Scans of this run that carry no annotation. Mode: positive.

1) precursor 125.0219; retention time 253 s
vs (> 70 %): 125.0221 | m (10–30 %): 84.9256 | w (≤ 10 %): 95.0223 / 97.0360 / 107.0186 / 109.9751 / 109.9930 / 111.8988

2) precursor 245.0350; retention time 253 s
vs (> 70 %): 245.0332 | s (30–70 %): 120.0340 | m (10–30 %): 81.0369 / 99.0440 / 121.0416 / 133.0119 / 154.0166 / 181.0261 / 196.9949 / 202.9955 / 230.9659 / 238.0740 | w (≤ 10 %): 82.0336 / 83.0282 / 99.9990 / 113.0626 / 130.0126 / 139.9872 / 172.0466 / 214.9994 / 218.0405 / 230.0230

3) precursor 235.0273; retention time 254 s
vs (> 70 %): 235.0270 | m (10–30 %): 110.0305 / 122.0143 / 159.0298 / 178.0820 / 186.9690 / 208.0102 / 210.8712 / 216.0157 | w (≤ 10 %): 86.0606 / 111.0279 / 117.0106 / 120.0357 / 130.9960 / 162.0432 / 181.0634 / 194.0018 / 204.7875 / 207.0618 / 210.0462 / 217.0229

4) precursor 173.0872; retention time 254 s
vs (> 70 %): 173.0874 | s (30–70 %): 89.0247 | m (10–30 %): 103.0362 | w (≤ 10 %): 75.0130 / 81.0369 / 83.0171 / 83.0513 / 85.0656 / 87.0100 / 95.0494 / 97.0281 / 98.9634 / 101.0196 / 104.0377 / 109.0558 / 117.0457 / 121.0435 / 131.0589 / 135.0470 / 135.0659 / 137.0834 / 153.0686

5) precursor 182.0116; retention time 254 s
vs (> 70 %): 182.0122 | m (10–30 %): 110.0273 / 122.0439 / 127.0750 / 138.0709 / 139.0317 / 151.0313 / 153.0776 / 163.0168 / 164.0079 / 165.0411 | w (≤ 10 %): 86.0477 / 86.0612 / 110.0048 / 123.0430 / 134.0237 / 137.0506 / 161.0208 / 161.9941 / 163.0593 / 168.9835 / 175.9719

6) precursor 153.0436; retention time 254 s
vs (> 70 %): 153.0437 | m (10–30 %): 123.0436 / 135.0403 | w (≤ 10 %): 81.0403 / 85.0661 / 95.0469 / 107.0205 / 107.0428 / 108.0252 / 109.0354 / 110.0401 / 112.9232 / 119.0147 / 124.0511 / 131.8991 / 133.8707

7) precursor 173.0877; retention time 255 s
vs (> 70 %): 173.0872 | s (30–70 %): 89.0250 / 103.0353 | m (10–30 %): 117.0451 | w (≤ 10 %): 81.0386 / 83.0156 / 83.0533 / 85.0334 / 85.0663 / 87.0117 / 95.0503 / 97.0276 / 97.0544 / 107.0437 / 111.0386 / 111.0740 / 121.0369 / 125.0429 / 131.0531 / 135.0642 / 143.0085 / 153.0743

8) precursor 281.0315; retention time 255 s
vs (> 70 %): 133.0139 | m (10–30 %): 113.0169 / 134.0114 | w (≤ 10 %): 84.0140 / 87.0095 / 95.0192 / 123.0241 / 129.9716 / 131.0053 / 144.0279 / 164.0842 / 165.9245 / 166.9606 / 185.0643 / 211.0359 / 230.9222 / 231.0279 / 236.9742 / 238.0414 / 256.0631 / 261.0999 / 263.0703

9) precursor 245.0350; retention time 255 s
vs (> 70 %): 245.0365 | s (30–70 %): 120.0333 | m (10–30 %): 121.0349 / 133.0143 / 154.0101 / 181.0285 / 201.9805 / 217.0480 / 218.0067 | w (≤ 10 %): 84.0471 / 86.0583 / 123.9919 / 128.0560 / 129.0475 / 132.0532 / 141.0140 / 167.1049 / 174.0169 / 211.0318 / 227.0320 / 227.0975 / 242.9957

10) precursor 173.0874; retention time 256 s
vs (> 70 %): 173.0873 | s (30–70 %): 89.0248 | m (10–30 %): 81.0384 / 103.0360 | w (≤ 10 %): 83.0177 / 83.0550 / 85.0671 / 95.0513 / 96.0498 / 101.0164 / 111.0749 / 117.0447 / 121.0369 / 130.0027 / 131.0558 / 135.0462 / 137.0816 / 148.9143 / 152.0047 / 153.0707 / 157.0235 / 160.0294

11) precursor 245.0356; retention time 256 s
vs (> 70 %): 245.0367 | s (30–70 %): 120.0318 / 154.0148 | m (10–30 %): 84.0106 / 98.0219 / 120.0548 / 166.1045 / 184.1011 | w (≤ 10 %): 86.0734 / 91.0154 / 103.0133 / 109.0335 / 125.0152 / 130.9989 / 139.0327 / 143.0307 / 147.0350 / 152.9933 / 172.0453 / 173.0496 / 218.0119 / 243.0181

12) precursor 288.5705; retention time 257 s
vs (> 70 %): 110.0289 / 116.0262 | s (30–70 %): 223.0680 / 251.0541 | m (10–30 %): 84.0491 / 86.0622 / 155.0357 / 183.0827 / 224.0722 | w (≤ 10 %): 106.0348 / 113.0184 / 137.0232 / 142.0256 / 148.9060 / 175.0423 / 197.9798 / 211.0668 / 222.0426 / 236.9371 / 245.0018 / 273.0010 / 282.9946

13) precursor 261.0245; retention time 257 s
vs (> 70 %): 261.0229 | s (30–70 %): 136.0231 | m (10–30 %): 91.0214 / 98.0207 / 137.0238 / 144.0342 / 154.0142 / 155.0234 / 155.9973 / 157.0717 / 219.0254 / 244.0744 / 245.0070 | w (≤ 10 %): 107.0035 / 121.0560 / 130.0087 / 146.0442 / 148.0040 / 170.0304 / 177.0302 / 183.1039 / 195.0794

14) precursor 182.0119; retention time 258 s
vs (> 70 %): 182.0114 | s (30–70 %): 153.0802 | m (10–30 %): 97.0379 / 135.0415 / 138.0130 / 152.0356 / 155.0612 / 156.0660 / 159.9894 / 164.0051 / 165.0415 | w (≤ 10 %): 95.0500 / 110.0344 / 113.0346 / 127.0737 / 136.9976 / 138.0344 / 138.0916 / 140.0141 / 142.9841 / 149.9955 / 160.0154

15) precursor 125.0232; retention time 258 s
vs (> 70 %): 125.0232 | w (≤ 10 %): 84.9224 / 108.0048

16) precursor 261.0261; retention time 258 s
vs (> 70 %): 261.0228 | s (30–70 %): 136.0240 / 245.0162 | m (10–30 %): 98.0212 / 107.0066 / 119.0050 | w (≤ 10 %): 86.0639 / 91.0184 / 110.0270 / 133.0040 / 144.0256 / 161.0109 / 183.9895 / 188.0350 / 188.9940 / 189.9821 / 198.9446 / 204.9300 / 204.9680 / 207.9943 / 211.0567 / 232.0251

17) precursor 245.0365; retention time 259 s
vs (> 70 %): 130.0153 / 245.0362 | s (30–70 %): 120.0352 | m (10–30 %): 147.0583 / 217.0529 | w (≤ 10 %): 106.0457 / 112.0306 / 121.0399 / 130.9928 / 153.0358 / 156.0288 / 170.0369 / 171.0618 / 173.9756 / 180.9933 / 181.0289 / 183.0975 / 194.8391 / 202.0110 / 216.9913 / 235.0308 / 235.2236

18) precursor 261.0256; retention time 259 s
vs (> 70 %): 136.0236 / 261.0239 | m (10–30 %): 86.0640 / 107.0095 / 120.0347 / 144.0263 / 145.0280 / 154.0214 / 156.0138 / 162.0154 / 176.9045 / 203.0040 / 216.0126 / 239.0333 / 248.0371 / 250.0276 | w (≤ 10 %): 90.9420 / 110.0274 / 129.9987 / 142.0321 / 145.0039 / 191.0092

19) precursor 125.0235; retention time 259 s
vs (> 70 %): 125.0225 | m (10–30 %): 93.9918 / 107.0437 | w (≤ 10 %): 82.0269

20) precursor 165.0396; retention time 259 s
vs (> 70 %): 165.0407 | m (10–30 %): 122.0372 / 123.0443 | w (≤ 10 %): 84.9286 / 88.9715 / 119.0418 / 120.0351 / 121.0401 / 122.0666 / 124.0404 / 125.0257 / 125.9133 / 131.0016 / 133.0241 / 135.0376 / 137.0579 / 141.0223 / 146.0091 / 146.9837 / 147.0378 / 149.0029 / 153.0164

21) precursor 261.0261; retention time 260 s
vs (> 70 %): 261.0247 | s (30–70 %): 136.0238 | m (10–30 %): 107.0054 / 233.0452 | w (≤ 10 %): 108.0119 / 115.9936 / 120.0392 / 127.9941 / 137.0276 / 144.0268 / 153.0174 / 155.0218 / 155.0829 / 176.9770 / 185.0461 / 201.9869 / 203.0060 / 216.0163 / 230.0212 / 233.0942 / 244.0695 / 258.9832

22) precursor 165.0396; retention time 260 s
vs (> 70 %): 165.0405 | m (10–30 %): 120.0358 / 122.0371 / 123.0456 | w (≤ 10 %): 84.9287 / 103.0140 / 108.0135 / 111.0470 / 112.9128 / 120.0032 / 121.0291 / 125.0206 / 134.0281 / 135.0409 / 139.0307 / 139.0723 / 147.0361 / 149.0472 / 149.8963 / 151.0265 / 161.0153 / 162.8936

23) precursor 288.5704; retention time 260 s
vs (> 70 %): 110.0268 / 116.0271 | s (30–70 %): 86.0627 | m (10–30 %): 87.0648 / 88.0379 / 102.0763 / 105.0413 / 116.9424 / 118.0403 / 123.0097 / 127.0395 / 130.0198 / 136.0269 / 178.0635 / 182.0128 / 223.0740 / 224.0734 / 240.9959 / 248.0501 / 251.0574 / 252.0544 / 281.0974

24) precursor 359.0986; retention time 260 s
vs (> 70 %): 187.9999 | s (30–70 %): 146.0048 / 159.0310 / 205.0207 | m (10–30 %): 130.0137 / 132.0292 / 144.0263 / 160.0350 / 189.0054 | w (≤ 10 %): 85.0685 / 110.0339 / 115.0087 / 118.0199 / 142.0098 / 143.0157 / 169.9947 / 187.0152 / 204.9920 / 206.0185 / 313.1133 / 335.7242 / 359.0989

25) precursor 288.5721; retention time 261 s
vs (> 70 %): 110.0288 | s (30–70 %): 86.0640 / 116.0289 / 251.0559 | m (10–30 %): 178.0667 / 223.0684 | w (≤ 10 %): 81.0137 / 84.0497 / 87.0688 / 119.0430 / 129.0547 / 142.0488 / 157.0471 / 165.0541 / 176.0440 / 183.0850 / 241.9808 / 247.0308 / 249.0853 / 252.0489 / 267.0711 / 279.0282

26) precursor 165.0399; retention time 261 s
vs (> 70 %): 165.0402 | m (10–30 %): 120.0324 / 121.0286 / 122.0376 / 123.0438 / 133.0301 | w (≤ 10 %): 97.0471 / 107.0086 / 108.0259 / 119.9480 / 124.0426 / 125.0208 / 125.0393 / 135.0384 / 136.0212 / 136.0520 / 137.0529 / 138.0291 / 147.0319 / 148.0346 / 149.0108 / 161.0096

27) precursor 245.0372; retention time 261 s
vs (> 70 %): 245.0370 | s (30–70 %): 120.0344 | m (10–30 %): 130.0163 / 181.0260 / 217.0545 / 232.0017 | w (≤ 10 %): 121.0387 / 130.9964 / 142.9483 / 153.0065 / 171.9445 / 172.0485 / 182.0304 / 204.9724 / 205.9773 / 209.0506 / 218.0078 / 220.0373 / 221.0627 / 224.9554 / 226.0547 / 226.9420

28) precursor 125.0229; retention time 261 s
vs (> 70 %): 125.0234 | m (10–30 %): 84.9266 / 97.0412 | w (≤ 10 %): 83.0269 / 108.0036

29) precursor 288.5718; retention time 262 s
vs (> 70 %): 110.0291 | s (30–70 %): 86.0632 / 116.0262 / 251.0585 | m (10–30 %): 84.0483 / 111.0263 / 178.0695 / 183.0806 / 223.0698 / 249.0887 | w (≤ 10 %): 91.0165 / 117.0269 / 120.0255 / 127.0388 / 138.0131 / 142.0110 / 150.9929 / 182.0565 / 231.0448 / 233.0602 / 252.0595 / 258.0074

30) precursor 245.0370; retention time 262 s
vs (> 70 %): 245.0354 | s (30–70 %): 120.0357 / 154.0166 | m (10–30 %): 84.0487 / 98.0209 / 130.0120 / 181.0243 / 212.9794 / 217.0529 / 217.9744 / 234.9995 / 236.0116 | w (≤ 10 %): 103.9973 / 109.9520 / 130.0338 / 132.0121 / 155.9843 / 168.9836 / 188.9947 / 198.9981 / 205.8970 / 218.0558

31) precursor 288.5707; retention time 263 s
vs (> 70 %): 110.0295 / 116.0271 | s (30–70 %): 86.0626 / 251.0561 | m (10–30 %): 161.0540 / 170.9601 / 178.0647 / 183.0865 / 215.0067 / 223.0724 / 247.0395 / 249.0947 | w (≤ 10 %): 87.0616 / 155.0320 / 158.0663 / 166.0395 / 170.0333 / 182.0154 / 196.9369 / 218.0530 / 252.0593 / 287.0010

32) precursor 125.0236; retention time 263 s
vs (> 70 %): 125.0227 | w (≤ 10 %): 84.9267 / 95.0214 / 97.0355 / 108.0043

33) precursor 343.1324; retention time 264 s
vs (> 70 %): 133.0103 | s (30–70 %): 87.0217 / 326.1115 | m (10–30 %): 88.0060 / 211.1285 / 228.1495 | w (≤ 10 %): 85.0690 / 95.0484 / 97.9861 / 99.0778 / 109.0586 / 111.0747 / 115.9907 / 134.0127 / 137.0861 / 327.1123

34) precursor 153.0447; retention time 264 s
vs (> 70 %): 153.0444 | s (30–70 %): 135.0415 | m (10–30 %): 123.0456 | w (≤ 10 %): 107.0219 / 107.0362 / 109.0312 / 110.0199 / 110.0395 / 121.9733 / 122.0191 / 122.0373 / 124.0247 / 131.9031 / 134.0146 / 135.0127 / 136.0404 / 148.9532

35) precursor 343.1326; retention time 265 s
vs (> 70 %): 133.0108 / 326.1123 | s (30–70 %): 211.1275 | m (10–30 %): 87.0220 / 88.0055 / 228.1481 / 327.1153 | w (≤ 10 %): 85.0683 / 95.0492 / 109.0594 / 115.9902 / 134.0135 / 212.1297 / 343.1317

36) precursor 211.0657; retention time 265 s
vs (> 70 %): 211.0657 | m (10–30 %): 86.0637 / 98.0236 / 138.0750 | w (≤ 10 %): 107.9341 / 114.0472 / 124.9531 / 127.9532 / 137.0191 / 143.9408 / 152.9958 / 154.0145 / 155.0978 / 160.9623 / 161.9500 / 170.9477 / 183.0804 / 186.0442 / 188.9541 / 194.0479 / 206.9514 / 209.0430

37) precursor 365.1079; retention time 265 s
vs (> 70 %): 365.1063 | m (10–30 %): 154.9849 | w (≤ 10 %): 95.0497 / 109.0592 / 119.0025 / 122.9994 / 136.0234 / 146.9919 / 155.9865 / 164.9938 / 182.0138 / 245.0153 / 276.1306 / 337.0932 / 338.0998 / 347.0999 / 348.0858 / 349.0885 / 355.0988 / 356.0997 / 357.0867

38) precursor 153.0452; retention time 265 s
vs (> 70 %): 153.0455 | m (10–30 %): 123.0456 / 135.0430 | w (≤ 10 %): 80.0274 / 94.0261 / 107.0183 / 108.0431 / 118.0167 / 122.0393 / 125.0244 / 126.0385 / 134.0089 / 136.0090

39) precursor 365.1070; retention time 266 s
vs (> 70 %): 365.1069 | m (10–30 %): 154.9843 | w (≤ 10 %): 127.9524 / 136.0238 / 137.9647 / 155.9865 / 164.9943 / 182.0097 / 245.0135 / 246.0186 / 257.0431 / 284.0910 / 302.0929 / 303.0812 / 329.1034 / 338.0954 / 348.0870 / 349.0909 / 355.0991

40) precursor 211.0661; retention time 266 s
vs (> 70 %): 211.0666 | m (10–30 %): 86.0635 | w (≤ 10 %): 81.0389 / 95.0486 / 97.9543 / 98.0215 / 109.0635 / 109.9481 / 114.0529 / 127.9542 / 137.0795 / 138.0775 / 145.9590 / 151.9623 / 154.0155 / 160.9641 / 161.9761 / 183.0857 / 188.9489 / 201.0573 / 206.9503 / 209.0415

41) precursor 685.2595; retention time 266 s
vs (> 70 %): 343.1333 | s (30–70 %): 133.0109 / 326.1127 | m (10–30 %): 87.0221 / 211.1281 / 344.1353 | w (≤ 10 %): 88.0056 / 115.9903 / 228.1483 / 327.1147

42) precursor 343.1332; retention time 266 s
vs (> 70 %): 133.0111 / 326.1127 | s (30–70 %): 211.1278 | m (10–30 %): 87.0220 / 88.0058 / 228.1474 / 327.1158 | w (≤ 10 %): 95.0494 / 109.0603 / 115.9903 / 134.0130 / 212.1316 / 343.1326

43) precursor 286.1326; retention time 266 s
vs (> 70 %): 86.0636 / 132.0522 | m (10–30 %): 155.0849 | w (≤ 10 %): 85.0695 / 87.0656 / 95.0495 / 133.0550 / 240.1421 / 286.1325

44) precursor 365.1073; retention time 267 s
vs (> 70 %): 365.1073 | m (10–30 %): 154.9854 / 348.0888 | w (≤ 10 %): 108.9954 / 137.9662 / 182.0147 / 230.0233 / 246.0479 / 258.0379 / 302.1003 / 302.9418 / 309.1064 / 347.1021 / 348.1378 / 349.0910 / 355.0951 / 356.0984

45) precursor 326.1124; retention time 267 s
vs (> 70 %): 88.0060 | s (30–70 %): 211.1263 / 228.1496 | m (10–30 %): 85.0698 / 95.0494 / 97.0641 / 99.0779 / 109.0588 / 115.9887 / 123.0689 / 137.0814 / 212.1299 / 244.0375 / 326.1165 | w (≤ 10 %): 83.0537 / 84.0126 / 87.0219 / 96.0499 / 98.9688 / 111.0727 / 229.1489 / 308.1054

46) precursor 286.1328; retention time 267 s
vs (> 70 %): 86.0636 / 132.0525 | m (10–30 %): 155.0866 | w (≤ 10 %): 85.0684 / 95.0496 / 133.0558 / 240.1439

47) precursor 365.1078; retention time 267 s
vs (> 70 %): 365.1071 | m (10–30 %): 154.9843 | w (≤ 10 %): 84.0153 / 86.0670 / 87.0255 / 111.9654 / 116.0249 / 136.0261 / 155.9857 / 166.0285 / 166.9961 / 167.0983 / 192.0015 / 210.0635 / 234.0305 / 251.0536 / 256.0277 / 306.2284 / 338.9778 / 347.1092 / 348.0900 / 349.0794

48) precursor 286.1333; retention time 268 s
vs (> 70 %): 86.0637 / 132.0522 | m (10–30 %): 110.0293 / 116.0256 / 155.0863 | w (≤ 10 %): 84.0480 / 85.0327 / 85.0668 / 87.0673 / 95.0490 / 120.0357 / 133.0536 / 156.0900 / 169.0409 / 178.0646 / 182.0615 / 202.0710 / 211.1329 / 223.0864 / 251.0597 / 254.8798 / 264.0519

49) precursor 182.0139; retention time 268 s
vs (> 70 %): 182.0142 | s (30–70 %): 138.0157 / 153.0844 / 155.0615 / 164.0099 | m (10–30 %): 81.0403 / 86.0638 / 98.9471 / 110.0305 / 140.0605 / 152.0376 / 154.0182 / 163.0171 / 163.0637 / 168.0268 / 177.0073 | w (≤ 10 %): 75.9205 / 122.0405 / 137.0284 / 153.0454 / 154.0444 / 156.0793

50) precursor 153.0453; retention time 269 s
vs (> 70 %): 153.0462 | m (10–30 %): 123.0457 / 135.0406 | w (≤ 10 %): 86.0267 / 86.0590 / 86.9692 / 91.0098 / 94.0294 / 95.9639 / 107.0208 / 110.0198 / 111.0141 / 113.0223 / 121.0108 / 124.0409 / 126.0392 / 129.9277 / 134.0118 / 136.0470 / 139.9980 / 144.0162 / 151.0116

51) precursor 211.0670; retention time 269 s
vs (> 70 %): 211.0671 | m (10–30 %): 86.0641 | w (≤ 10 %): 84.0188 / 85.0691 / 87.0567 / 98.0233 / 110.0297 / 113.0303 / 114.0490 / 115.0522 / 120.0294 / 138.0775 / 154.0160 / 155.0301 / 155.0952 / 166.9786 / 183.0823 / 192.0484 / 193.0113 / 194.0474 / 198.0246 / 205.9951

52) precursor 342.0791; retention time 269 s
vs (> 70 %): 342.0796 | m (10–30 %): 133.0096 / 326.1147 | w (≤ 10 %): 83.0524 / 86.0622 / 87.0216 / 88.0047 / 97.0628 / 169.0465 / 187.9991 / 189.0009 / 211.1273 / 228.1463 / 229.0684 / 231.0001 / 258.0524 / 271.0316 / 292.8784 / 299.0464 / 326.7824 / 327.1191 / 340.0680

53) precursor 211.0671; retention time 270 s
vs (> 70 %): 211.0670 | m (10–30 %): 86.0644 | w (≤ 10 %): 98.0246 / 99.0273 / 109.0387 / 114.0479 / 124.9569 / 127.0367 / 138.0787 / 141.0461 / 146.9889 / 153.0118 / 154.0168 / 167.0577 / 168.0694 / 175.9757 / 183.0864 / 185.0004 / 185.0974 / 189.0091 / 201.0454 / 206.9491

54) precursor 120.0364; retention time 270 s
vs (> 70 %): 120.0364 | m (10–30 %): 103.0175 | w (≤ 10 %): 78.9532 / 91.0198 / 93.0363 / 96.9587 / 104.0184 / 105.0299

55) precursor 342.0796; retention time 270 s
vs (> 70 %): 133.0110 / 342.0809 | s (30–70 %): 326.1125 | m (10–30 %): 87.0242 / 88.0057 / 211.1271 / 258.0540 | w (≤ 10 %): 75.0046 / 75.0358 / 86.0643 / 95.0513 / 111.0738 / 113.0915 / 115.0105 / 130.0376 / 145.0309 / 156.0280 / 183.0868 / 187.9931 / 212.0677 / 228.1541 / 327.1374

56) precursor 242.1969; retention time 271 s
vs (> 70 %): 242.1952 | m (10–30 %): 85.0681 | w (≤ 10 %): 81.0343 / 84.0137 / 91.0212 / 98.0174 / 98.0379 / 110.0199 / 118.0276 / 120.0367 / 132.0225 / 136.9679 / 147.0246 / 153.0859 / 155.0203 / 167.0159 / 197.0598 / 197.9829 / 225.1020 / 225.9155 / 227.0504 / 239.9690

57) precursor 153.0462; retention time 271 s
vs (> 70 %): 153.0455 | m (10–30 %): 123.0451 / 135.0419 | w (≤ 10 %): 95.0230 / 97.0015 / 109.0381 / 110.0403 / 120.0196 / 121.0288 / 122.0402 / 134.0117 / 136.0452 / 144.9878

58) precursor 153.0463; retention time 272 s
vs (> 70 %): 153.0468 | s (30–70 %): 123.0460 / 135.0405 | w (≤ 10 %): 95.0273 / 106.0254 / 107.0118 / 107.0250 / 108.0362 / 111.0164 / 118.9726 / 120.9080 / 122.0362 / 124.0469 / 124.8810 / 134.0032 / 135.9068 / 136.0056 / 136.0351 / 139.0065

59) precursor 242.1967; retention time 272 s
vs (> 70 %): 242.1978 | m (10–30 %): 225.0442 | w (≤ 10 %): 84.0477 / 85.0699 / 86.0286 / 86.0646 / 98.0154 / 110.0191 / 112.0359 / 113.0908 / 120.0349 / 125.0188 / 127.1013 / 140.9535 / 145.9554 / 197.0558 / 198.0264 / 208.9733 / 210.9728 / 216.0693 / 220.0261 / 224.9857

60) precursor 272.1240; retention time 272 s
vs (> 70 %): 90.0209 | m (10–30 %): 88.0426 / 135.0555 / 189.0021 / 190.0097 / 191.0168 / 257.0424 | w (≤ 10 %): 81.0388 / 83.9432 / 119.0421 / 171.9657 / 173.9364 / 176.0019 / 183.1067 / 191.9766 / 195.0393 / 211.0610 / 212.0771 / 217.1196 / 233.0413 / 251.0282 / 270.2116

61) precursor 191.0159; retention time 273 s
vs (> 70 %): 191.0150 | m (10–30 %): 167.9177 / 171.0468 / 189.0106 | w (≤ 10 %): 81.0399 / 82.9505 / 89.8756 / 117.9368 / 134.9939 / 143.0174 / 151.0326 / 161.9049 / 163.9772 / 165.0052 / 168.9965 / 174.0113 / 174.0275 / 186.9877 / 188.9801

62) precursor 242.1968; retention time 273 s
vs (> 70 %): 242.1956 | m (10–30 %): 98.0219 / 110.0289 / 149.0772 / 152.0875 | w (≤ 10 %): 86.0582 / 86.0706 / 112.9514 / 122.0229 / 124.0658 / 127.9853 / 142.9165 / 167.9266 / 172.0537 / 178.0298 / 181.0950 / 197.0561 / 210.9084 / 225.0653

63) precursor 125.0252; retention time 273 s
vs (> 70 %): 125.0238 | m (10–30 %): 84.9293 / 108.0058 | w (≤ 10 %): 95.0167 / 95.0442 / 97.0374 / 97.0692 / 102.9299 / 115.9174

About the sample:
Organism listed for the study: Escherichia coli
Instrument: maXis 4G
Preparation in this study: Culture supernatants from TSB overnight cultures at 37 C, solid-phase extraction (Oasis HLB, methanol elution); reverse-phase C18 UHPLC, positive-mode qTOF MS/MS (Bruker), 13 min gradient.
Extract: solid-phase extraction, methanol eluate
Medium: tryptic soy broth
Material: culture supernatant
Data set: AMG Bloom Attack
Accession: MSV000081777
